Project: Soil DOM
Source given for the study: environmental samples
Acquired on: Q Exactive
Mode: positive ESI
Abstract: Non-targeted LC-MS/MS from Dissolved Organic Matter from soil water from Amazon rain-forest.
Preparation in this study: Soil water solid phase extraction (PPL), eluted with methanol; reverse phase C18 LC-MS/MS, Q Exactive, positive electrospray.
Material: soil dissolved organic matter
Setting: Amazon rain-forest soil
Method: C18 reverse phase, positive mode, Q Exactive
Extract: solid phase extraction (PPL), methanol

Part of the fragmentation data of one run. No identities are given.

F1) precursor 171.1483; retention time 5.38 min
idx	peak_mz	Rel. Int.
1	171.1484	100
2	89.0706	39
3	100.1116	25
4	83.0853	13
5	88.9522	1

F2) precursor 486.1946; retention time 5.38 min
idx	peak_mz	Rel. Int.
1	451.1531	100
2	405.1497	75
3	433.1373	72
4	433.1963	58
5	123.0798	50
6	125.0592	45
7	345.1312	45
8	109.0645	44
9	387.1404	43
10	373.1255	42
11	423.1621	41
12	391.1369	40
13	469.1728	40
14	363.1438	39
15	151.0746	39
16	257.1158	38
17	167.0697	36
18	419.1307	36

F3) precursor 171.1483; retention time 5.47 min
idx	peak_mz	Rel. Int.
1	171.1483	100
2	89.0705	71
3	83.0852	11

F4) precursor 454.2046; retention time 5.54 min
idx	peak_mz	Rel. Int.
1	419.1715	100
2	401.1577	53
3	373.1632	52
4	437.1863	48
5	391.1790	33
6	313.1412	32
7	419.1250	31
8	391.1289	29
9	355.1518	26
10	359.1498	24
11	377.1595	22
12	327.1578	21
13	383.1441	21
14	437.1356	20
15	331.1523	20
16	341.1369	20
17	215.1050	19
18	373.1242	19

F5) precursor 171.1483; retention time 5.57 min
idx	peak_mz	Rel. Int.
1	171.1484	100
2	89.0706	68
3	83.0853	11
4	88.9522	1

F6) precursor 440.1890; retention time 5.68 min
idx	peak_mz	Rel. Int.
1	405.1477	100
2	377.1577	60
3	423.1607	57
4	405.1915	57
5	359.1468	56
6	387.1372	55
7	387.1842	40
8	299.1261	34
9	345.1316	34
10	359.1850	33
11	341.1693	33
12	341.1418	30
13	313.1410	29
14	440.1862	27
15	271.1313	26
16	317.1364	26
17	369.1685	26
18	257.1162	23

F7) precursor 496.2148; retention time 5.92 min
idx	peak_mz	Rel. Int.
1	461.1787	100
2	443.1584	68
3	496.2202	67
4	415.1749	58
5	479.1957	56
6	383.1467	47
7	443.2092	45
8	355.1528	42
9	397.1607	42
10	135.0798	41
11	107.0850	40
12	123.0796	39
13	309.1466	39
14	433.1460	39
15	137.0590	38
16	401.1570	37
17	151.0745	37
18	283.1313	36

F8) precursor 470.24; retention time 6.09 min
idx	peak_mz	Rel. Int.
1	435.1529	100
2	417.1959	88
3	435.2028	88
4	389.1540	82
5	407.1658	79
6	453.1700	74
7	375.1420	70
8	357.1314	57
9	417.1406	51
10	301.1422	51
11	389.1954	48
12	135.0796	48
13	329.1367	45
14	403.1316	44
15	371.1840	43
16	399.1813	42
17	113.0959	41
18	361.1630	41

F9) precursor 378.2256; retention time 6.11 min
idx	peak_mz	Rel. Int.
1	324.1941	100
2	342.2050	62
3	360.2159	21
4	296.1990	20
5	306.1826	17
6	225.1630	15
7	211.1473	13
8	343.1532	10
9	282.1841	9
10	361.1633	8
11	235.1472	8
12	119.0851	7
13	253.1579	7
14	209.1322	7
15	298.2145	6
16	271.1685	6
17	343.1151	5
18	361.1252	5

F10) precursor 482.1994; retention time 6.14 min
idx	peak_mz	Rel. Int.
1	447.1496	100
2	447.2129	97
3	419.1663	61
4	429.1973	56
5	401.1508	54
6	429.1398	52
7	387.1394	51
8	341.1365	50
9	401.2031	49
10	465.1602	46
11	465.2133	41
12	173.0959	40
13	189.0911	39
14	383.1843	39
15	373.1633	39
16	359.1484	38
17	109.0642	35
18	369.1690	35

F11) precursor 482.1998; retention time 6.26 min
idx	peak_mz	Rel. Int.
1	447.1512	100
2	447.2141	66
3	429.1938	64
4	401.1510	61
5	419.1609	56
6	401.2036	47
7	429.1476	45
8	369.1684	40
9	135.0797	40
10	387.1388	40
11	465.2139	38
12	341.1370	37
13	175.0746	37
14	123.0799	37
15	109.0643	35
16	411.1777	35
17	163.0747	35
18	173.0955	34

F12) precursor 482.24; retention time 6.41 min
idx	peak_mz	Rel. Int.
1	447.1516	100
2	429.1917	80
3	465.1654	67
4	447.2141	58
5	401.1501	54
6	383.1842	49
7	387.1377	47
8	419.1606	47
9	401.2020	43
10	135.0798	42
11	341.1355	39
12	341.1739	37
13	151.0745	36
14	109.0643	35
15	145.1008	35
16	299.1243	34
17	161.0954	33
18	327.1573	33

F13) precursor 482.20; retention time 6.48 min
idx	peak_mz	Rel. Int.
1	447.1605	100
2	429.1901	68
3	447.2126	66
4	401.1955	57
5	419.1601	49
6	465.1595	48
7	387.1369	46
8	465.2131	43
9	341.1734	43
10	482.1956	43
11	177.0897	42
12	383.1842	41
13	119.0849	40
14	175.1112	40
15	299.1263	39
16	189.0900	38
17	369.1680	37
18	125.0593	35

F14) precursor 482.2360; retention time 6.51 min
idx	peak_mz	Rel. Int.
1	447.2116	100
2	429.1909	96
3	447.1482	90
4	401.2002	66
5	401.1481	57
6	465.1595	56
7	419.1596	53
8	383.1830	50
9	465.2137	49
10	341.1436	46
11	419.2067	44
12	341.1739	44
13	411.1786	43
14	191.1054	43
15	173.0956	39
16	331.1530	39
17	109.0646	37
18	359.1463	37

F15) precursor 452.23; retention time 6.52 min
idx	peak_mz	Rel. Int.
1	417.1956	100
2	417.1493	64
3	399.1797	55
4	435.2110	52
5	389.1525	51
6	371.1848	49
7	389.2002	49
8	435.1497	42
9	357.1685	34
10	357.1324	33
11	371.1451	32
12	339.1580	31
13	311.1624	31
14	339.1206	30
15	297.1473	30
16	343.1524	29
17	325.1411	28
18	399.1391	28

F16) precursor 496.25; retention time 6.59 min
idx	peak_mz	Rel. Int.
1	461.1685	100
2	479.1859	81
3	443.2139	69
4	461.2203	64
5	89.0594	57
6	415.2196	51
7	133.0854	48
8	401.1576	45
9	415.1711	40
10	383.1461	40
11	107.0850	39
12	191.1059	37
13	433.1838	36
14	355.1522	36
15	119.0849	36
16	149.0955	35
17	443.1601	35
18	397.1617	35

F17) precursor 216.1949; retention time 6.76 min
idx	peak_mz	Rel. Int.
1	163.1474	100
2	181.1578	47
3	83.0853	41
4	97.1008	35
5	81.0697	31
6	107.0851	29
7	121.1006	24
8	198.1843	24
9	95.0851	20
10	111.0799	16
11	97.0644	16
12	125.0956	16
13	93.0695	13
14	216.1949	12
15	135.1161	10
16	109.1008	9
17	123.1162	8
18	139.1111	7

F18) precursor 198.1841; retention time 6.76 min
idx	peak_mz	Rel. Int.
1	91.0539	100
2	198.1839	84
3	163.1474	76
4	83.0852	48
5	181.1576	44
6	97.1008	42
7	81.0696	33
8	121.1006	24
9	107.0853	23
10	114.0908	21
11	111.0798	21
12	95.0852	12
13	97.0644	11
14	166.0495	10
15	109.1007	10
16	86.0599	9
17	93.0695	7
18	125.0955	6

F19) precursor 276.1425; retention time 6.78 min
idx	peak_mz	Rel. Int.
1	155.0697	100
2	259.1166	49
3	87.0438	27
4	173.0802	19
5	276.1425	14
6	241.1058	11
7	191.0901	2

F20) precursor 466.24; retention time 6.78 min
idx	peak_mz	Rel. Int.
1	431.2142	100
2	385.2038	80
3	431.1566	66
4	449.1722	65
5	403.1700	64
6	385.1570	53
7	413.1973	52
8	367.1895	45
9	413.1551	42
10	371.1460	40
11	343.1526	40
12	357.1689	38
13	297.1469	36
14	371.1848	36
15	107.0850	35
16	325.1414	35
17	161.0957	34
18	311.1623	34

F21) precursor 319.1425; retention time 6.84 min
idx	peak_mz	Rel. Int.
1	319.1426	100
2	304.1188	49
3	290.1397	12
4	287.1163	9
5	291.1474	6
6	276.1242	5
7	275.1159	4
8	289.1316	3
9	301.1368	1
10	273.1473	1
11	259.1313	1

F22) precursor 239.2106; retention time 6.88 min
idx	peak_mz	Rel. Int.
1	239.2106	100
2	157.1329	17
3	75.0552	11
4	83.0852	1

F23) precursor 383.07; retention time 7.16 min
idx	peak_mz	Rel. Int.
1	383.0738	100
2	289.1319	76
3	303.1474	12
4	288.1241	4
5	287.1156	2

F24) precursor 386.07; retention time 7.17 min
idx	peak_mz	Rel. Int.
1	386.0751	100
2	290.1352	69
3	304.1509	12
4	289.1298	8
5	351.1778	2
6	288.1220	2
7	368.1545	1
8	282.0833	1
9	333.2050	1
10	319.1517	1
11	333.1678	1

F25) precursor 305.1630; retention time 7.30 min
idx	peak_mz	Rel. Int.
1	305.1630	100
2	275.1163	11
3	290.1397	10
4	289.1322	1
5	288.1353	1
6	262.1080	1
7	263.1161	1

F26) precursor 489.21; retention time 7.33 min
idx	peak_mz	Rel. Int.
1	489.2071	100
2	431.2583	44
3	471.2424	40
4	133.1008	37
5	173.0953	34
6	159.0795	34
7	119.0853	34
8	121.1007	32
9	123.0798	31
10	163.0751	30
11	109.0642	29
12	161.0956	28
13	95.0851	28
14	149.0955	27
15	145.1010	26
16	159.1159	26
17	199.1113	25
18	177.0901	25

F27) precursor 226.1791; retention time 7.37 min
idx	peak_mz	Rel. Int.
1	226.1792	100
2	180.1738	74
3	163.1474	32
4	81.0697	24
5	83.0853	21
6	95.0851	20
7	107.0850	17
8	121.1006	16
9	97.1007	14
10	181.1579	12
11	173.1317	10
12	93.0695	10
13	208.1686	10
14	198.1843	10
15	124.1114	7
16	111.0799	7
17	97.0644	6
18	114.0907	5

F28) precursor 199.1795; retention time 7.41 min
idx	peak_mz	Rel. Int.
1	199.1793	100
2	100.0751	84
3	83.0852	11
4	117.1015	6

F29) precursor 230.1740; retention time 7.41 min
idx	peak_mz	Rel. Int.
1	198.1478	100
2	135.1161	30
3	153.1267	20
4	152.1427	16
5	163.1109	7
6	180.1373	6
7	97.0644	6
8	170.1532	6
9	107.0850	5
10	93.0695	5
11	95.0851	4
12	81.0697	4
13	121.1005	3
14	145.1004	3
15	79.0540	3
16	111.1162	2
17	111.0799	2
18	109.1007	2

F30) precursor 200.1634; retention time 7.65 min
idx	peak_mz	Rel. Int.
1	81.0696	100
2	95.0851	94
3	147.1161	61
4	85.0645	55
5	165.1267	45
6	183.1371	22
7	123.1162	17
8	119.0849	16
9	105.0693	14
10	121.1006	13
11	91.0538	11
12	99.0800	10
13	200.1638	9
14	97.0643	8
15	137.1318	8
16	83.0852	6
17	79.0540	6
18	107.0850	6

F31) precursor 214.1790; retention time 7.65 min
idx	peak_mz	Rel. Int.
1	214.1792	100
2	81.0697	32
3	147.1161	31
4	182.1532	22
5	119.0850	16
6	197.1530	15
7	95.0851	15
8	105.0694	14
9	165.1266	14
10	121.1006	10
11	91.0538	10
12	123.1162	8
13	93.0696	7
14	164.1425	6
15	79.0542	6
16	135.1162	4
17	97.0644	4
18	107.0850	4

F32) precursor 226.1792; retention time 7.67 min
idx	peak_mz	Rel. Int.
1	173.1318	100
2	95.0851	65
3	81.0697	62
4	107.0850	46
5	131.0849	42
6	162.0067	35
7	93.0695	26
8	191.1421	25
9	84.9594	22
10	79.0541	21
11	149.1319	19
12	163.1474	19
13	147.1160	18
14	121.1006	18
15	209.1528	17
16	226.1789	16
17	91.0538	12
18	143.9961	12

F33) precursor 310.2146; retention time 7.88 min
idx	peak_mz	Rel. Int.
1	211.1108	100
2	133.0641	88
3	310.2141	33
4	100.1117	33
5	183.1930	8
6	275.1621	3
7	293.1727	2
8	182.1890	2
9	105.0695	2
10	151.0747	2
11	201.0927	2
12	83.0853	1
13	257.1519	1
14	98.0958	1
15	232.1386	1
16	248.1698	1
17	150.0914	1
18	267.3350	1

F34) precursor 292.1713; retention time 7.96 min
idx	peak_mz	Rel. Int.
1	156.1378	100
2	100.0753	11
3	292.1720	11
4	118.0858	1

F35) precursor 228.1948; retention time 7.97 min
idx	peak_mz	Rel. Int.
1	95.0851	100
2	175.1474	72
3	109.1007	68
4	81.0697	43
5	83.0853	37
6	97.1008	28
7	193.1579	26
8	133.1006	23
9	119.0850	17
10	228.1953	14
11	147.1162	12
12	111.0799	12
13	93.0695	11
14	151.1476	10
15	123.1162	9
16	97.0644	9
17	211.1683	9
18	137.0955	8

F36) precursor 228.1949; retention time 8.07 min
idx	peak_mz	Rel. Int.
1	95.0852	100
2	175.1474	75
3	109.1008	66
4	81.0697	41
5	83.0853	36
6	193.1579	31
7	97.1008	27
8	133.1006	23
9	119.0850	18
10	147.1162	14
11	228.1951	13
12	93.0696	12
13	151.1476	12
14	111.0800	10
15	211.1684	10
16	137.0956	9
17	97.0644	9
18	149.1320	8

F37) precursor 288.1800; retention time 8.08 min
idx	peak_mz	Rel. Int.
1	288.1802	100
2	172.1147	15
3	206.1025	15
4	116.0524	15
5	83.0853	4

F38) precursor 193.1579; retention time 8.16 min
idx	peak_mz	Rel. Int.
1	193.1581	100
2	175.1475	88
3	95.0852	38
4	133.1006	36
5	119.0852	28
6	81.0698	20
7	147.1162	20
8	109.1009	18
9	120.0520	18
10	93.0696	17
11	107.0853	15
12	105.0692	15
13	149.1320	14
14	91.0538	12
15	135.1164	11
16	119.0488	9
17	79.0541	9
18	121.1009	8

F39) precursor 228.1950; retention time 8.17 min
idx	peak_mz	Rel. Int.
1	95.0851	100
2	175.1473	74
3	109.1007	65
4	81.0697	40
5	83.0853	36
6	193.1578	31
7	97.1007	27
8	133.1005	23
9	119.0850	18
10	228.1948	14
11	147.1161	13
12	93.0695	12
13	151.1475	12
14	111.0799	11
15	211.1683	10
16	97.0644	9
17	137.0954	9
18	123.1162	9

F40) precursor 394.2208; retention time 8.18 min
idx	peak_mz	Rel. Int.
1	133.0643	100
2	145.0642	98
3	147.0798	42
4	163.0748	25
5	195.1009	17
6	135.0799	15
7	121.0643	12
8	105.0696	8
9	107.0487	6
10	123.0799	6
11	119.0853	5
12	177.0906	4
13	377.1965	4
14	359.1834	3
15	376.1790	3
16	149.0954	2
17	159.0798	2
18	91.0540	2

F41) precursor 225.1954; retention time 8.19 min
idx	peak_mz	Rel. Int.
1	180.1740	100
2	124.1116	13
3	208.1688	12
4	163.1475	9
5	138.1272	8
6	225.1956	8
7	110.0960	8
8	107.0851	8
9	81.0698	6
10	93.0696	6
11	95.0852	5
12	190.1583	5
13	121.1007	4
14	96.0804	4
15	79.0541	3
16	135.1165	3
17	82.0650	2
18	97.1006	2

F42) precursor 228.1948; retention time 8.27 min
idx	peak_mz	Rel. Int.
1	95.0851	100
2	175.1474	77
3	109.1007	66
4	81.0697	44
5	83.0853	38
6	193.1578	33
7	97.1008	29
8	133.1006	24
9	119.0850	20
10	228.1949	16
11	147.1162	14
12	93.0695	13
13	151.1475	12
14	111.0800	12
15	211.1684	11
16	137.0955	10
17	97.0644	9
18	149.1319	8

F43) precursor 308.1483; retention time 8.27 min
idx	peak_mz	Rel. Int.
1	308.1484	100
2	116.0524	41
3	172.1147	33
4	204.0867	2
5	137.0415	2

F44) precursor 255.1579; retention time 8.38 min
idx	peak_mz	Rel. Int.
1	195.1372	100
2	109.1008	17
3	151.1476	12
4	139.0748	12
5	149.1320	11
6	255.1583	10
7	167.1424	8
8	137.0955	7
9	95.0852	5
10	158.0265	4
11	125.0956	4
12	191.1423	4
13	135.0799	4
14	193.1581	4
15	140.9997	3
16	107.0851	3
17	175.1474	3
18	111.0800	3

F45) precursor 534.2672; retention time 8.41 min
idx	peak_mz	Rel. Int.
1	175.1113	100
2	517.2390	82
3	145.1008	81
4	149.0951	72
5	109.0644	71
6	471.2333	69
7	499.2206	64
8	121.1008	63
9	107.0852	63
10	173.0961	63
11	173.1319	61
12	217.1221	60
13	95.0851	58
14	123.0798	58
15	189.0900	56
16	93.0695	56
17	133.1008	56
18	161.0958	55

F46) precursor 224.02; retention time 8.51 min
idx	peak_mz	Rel. Int.
1	224.0190	100
2	167.9929	21
3	182.0085	15
4	166.9851	12
5	162.0366	12
6	148.0209	11
7	181.0006	5
8	191.0390	3
9	179.9929	3
10	190.0311	2
11	159.9682	2
12	141.9580	1
13	136.0209	1
14	113.9633	1
15	206.0086	1
16	165.9769	1
17	176.0155	1

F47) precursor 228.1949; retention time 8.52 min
idx	peak_mz	Rel. Int.
1	228.1950	100
2	95.0851	37
3	81.0697	28
4	196.1687	26
5	161.1319	22
6	211.1684	15
7	133.1006	12
8	119.0851	11
9	83.0853	9
10	105.0695	8
11	109.1008	8
12	93.0695	7
13	179.1424	7
14	135.1162	7
15	178.1583	6
16	91.0539	6
17	79.0541	6
18	97.0644	6

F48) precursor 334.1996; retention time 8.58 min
idx	peak_mz	Rel. Int.
1	271.1680	100
2	317.1733	96
3	159.1163	74
4	243.1733	26
5	299.1621	18
6	187.1110	16
7	259.1320	11
8	229.1581	6
9	169.1000	5
10	253.1571	4
11	289.1783	3
12	334.2017	3
13	241.1208	2
14	145.1006	2
15	257.1526	2
16	157.1007	2
17	229.1215	2
18	131.0850	2

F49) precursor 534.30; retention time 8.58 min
idx	peak_mz	Rel. Int.
1	517.2415	100
2	107.0851	99
3	499.2189	83
4	149.0953	82
5	159.1163	82
6	121.1006	81
7	133.1008	79
8	321.1577	77
9	453.2243	76
10	161.0954	75
11	499.2785	75
12	201.1265	75
13	135.0795	73
14	159.0802	71
15	145.1004	70
16	119.0850	69
17	217.1220	67
18	95.0854	63

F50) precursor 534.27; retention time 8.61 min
idx	peak_mz	Rel. Int.
1	517.2418	100
2	499.2238	94
3	175.1111	73
4	499.2779	72
5	217.1217	72
6	471.2343	69
7	145.1008	69
8	123.1163	64
9	121.1008	63
10	133.1006	61
11	173.0951	61
12	171.1156	61
13	134.0957	61
14	177.0899	59
15	149.0954	59
16	147.1163	57
17	107.0852	56
18	161.1324	55

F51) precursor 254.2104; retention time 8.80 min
idx	peak_mz	Rel. Int.
1	254.2106	100
2	208.2055	35
3	95.0851	31
4	109.1008	19
5	121.1007	18
6	81.0698	15
7	135.1161	14
8	191.1788	12
9	83.0854	11
10	152.1433	7
11	166.1585	7
12	93.0696	6
13	236.1996	6
14	138.1270	6
15	107.0849	5
16	97.1010	4
17	149.1322	4
18	114.0914	4

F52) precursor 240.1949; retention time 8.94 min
idx	peak_mz	Rel. Int.
1	95.0852	100
2	240.1950	82
3	175.1475	59
4	109.1008	47
5	81.0697	42
6	193.1576	33
7	83.0854	24
8	97.1007	22
9	222.1846	18
10	135.1162	15
11	93.0696	15
12	121.1008	15
13	119.0850	15
14	107.0851	14
15	79.0541	12
16	151.1478	12
17	211.1682	12
18	133.1007	11

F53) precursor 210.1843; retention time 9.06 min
idx	peak_mz	Rel. Int.
1	210.1844	100
2	95.0852	12
3	81.0697	11
4	83.0852	5
5	109.1010	5
6	107.0853	4
7	93.0697	4
8	163.1478	3
9	97.1008	3
10	121.1007	2
11	133.1008	2
12	192.1739	2
13	86.9553	2
14	119.0850	2
15	182.1900	2
16	111.0803	2
17	175.1469	2
18	91.0539	1

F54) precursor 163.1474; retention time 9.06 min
idx	peak_mz	Rel. Int.
1	163.1474	100
2	107.0851	42
3	121.1006	40
4	93.0695	26
5	95.0851	26
6	81.0697	25
7	79.0540	15
8	135.1161	10
9	83.0854	5
10	91.0537	2
11	140.0291	2
12	145.1011	1
13	109.1010	1
14	75.9299	1

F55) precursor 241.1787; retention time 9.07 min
idx	peak_mz	Rel. Int.
1	223.1684	100
2	187.1472	75
3	147.1162	68
4	121.1006	48
5	95.0851	47
6	81.0697	44
7	163.1475	39
8	107.0850	37
9	131.0849	32
10	97.0644	27
11	83.0853	26
12	145.1007	24
13	93.0695	21
14	105.0694	21
15	205.1579	20
16	109.1007	19
17	91.0538	17
18	79.0540	17

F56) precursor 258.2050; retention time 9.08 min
idx	peak_mz	Rel. Int.
1	226.1792	100
2	180.1738	25
3	163.1474	23
4	181.1578	11
5	81.0697	9
6	173.1317	9
7	95.0851	8
8	107.0850	8
9	83.0853	7
10	208.1686	7
11	121.1006	7
12	97.1008	5
13	198.1843	4
14	93.0695	4
15	131.0849	3
16	111.0799	3
17	258.2050	3
18	97.0644	3

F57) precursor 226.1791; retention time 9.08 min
idx	peak_mz	Rel. Int.
1	226.1793	100
2	180.1739	74
3	163.1475	34
4	81.0697	23
5	95.0852	21
6	83.0853	20
7	107.0851	19
8	121.1006	16
9	97.1008	14
10	181.1579	12
11	208.1687	11
12	198.1843	10
13	93.0695	10
14	173.1316	8
15	124.1116	8
16	138.1271	6
17	111.0800	6
18	97.0645	6

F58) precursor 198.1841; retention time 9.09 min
idx	peak_mz	Rel. Int.
1	91.0539	100
2	198.1844	98
3	163.1475	78
4	181.1577	49
5	83.0854	44
6	97.1009	43
7	107.0850	18
8	81.0697	17
9	121.1006	16
10	100.0752	15
11	111.0800	15
12	114.0910	15
13	95.0852	14
14	93.0694	7
15	86.0600	7
16	181.1006	7
17	97.0645	6
18	128.1071	5

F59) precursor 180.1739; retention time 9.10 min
idx	peak_mz	Rel. Int.
1	116.0016	100
2	97.9910	94
3	180.1739	94
4	134.0121	24
5	91.9100	9
6	113.9630	8
7	121.0998	6

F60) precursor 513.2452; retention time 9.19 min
idx	peak_mz	Rel. Int.
1	513.2435	100
2	495.2778	18
3	229.1215	12
4	93.0695	10
5	161.0957	10
6	191.1059	10
7	147.1162	10
8	109.1010	9
9	119.0848	9
10	213.1258	9
11	173.1310	8
12	107.0847	8
13	187.1115	8
14	201.1269	8
15	173.0956	8
16	189.1272	7
17	215.1063	7
18	293.1514	7
